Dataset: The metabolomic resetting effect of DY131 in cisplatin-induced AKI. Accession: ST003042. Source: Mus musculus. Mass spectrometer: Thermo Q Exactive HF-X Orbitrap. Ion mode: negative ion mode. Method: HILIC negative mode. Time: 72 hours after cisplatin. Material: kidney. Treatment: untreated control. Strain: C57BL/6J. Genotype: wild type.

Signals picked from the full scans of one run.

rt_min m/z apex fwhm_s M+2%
4.74 174.076 5.6e4 14 -
4.74 100.021 3.4e4 5 -
4.74 250.963 3.1e4 4 -
4.74 80.964 2.1e4 12 -
4.76 436.087 2.5e5 4 -
4.76 78.958 1.1e5 5 -
4.76 191.019 7.4e4 6 -
4.76 318.112 3.0e4 5 -
4.76 180.015 2.7e4 8 -
4.76 269.212 2.3e4 16 -
4.77 150.041 1.9e5 4 -
4.77 345.080 8.7e4 5 -
4.79 256.235 7.1e4 70 -
4.79 126.030 6.4e4 33 -
4.79 127.896 4.2e4 6 -
4.79 168.102 2.8e4 15 -
4.80 188.092 1.2e5 5 -
4.80 309.170 5.6e4 33 -
4.80 156.066 5.3e4 30 -
4.82 288.076 1.4e5 6 -
4.82 278.088 1.2e5 5 -
4.82 96.008 5.5e4 20 -
4.82 129.679 5.4e4 4 -
4.82 272.098 4.4e4 5 -
4.83 212.090 1.1e5 6 -
4.83 323.218 8.8e4 4 -
4.83 86.024 4.5e4 10 -
4.85 252.145 7.4e4 4 -
4.85 198.089 5.9e4 4 -
4.85 205.118 4.6e4 4 -
4.85 146.023 4.5e4 30 -
4.85 118.040 3.7e4 57 -
4.85 74.023 3.5e4 6 -
4.85 91.028 3.1e4 14 -
4.85 253.217 2.9e4 20 -
4.86 281.248 1.4e5 83 -
4.86 206.911 7.2e4 4 -
4.86 124.039 6.9e4 68 -
4.86 179.037 6.2e4 13 -
4.86 160.923 4.4e4 4 -
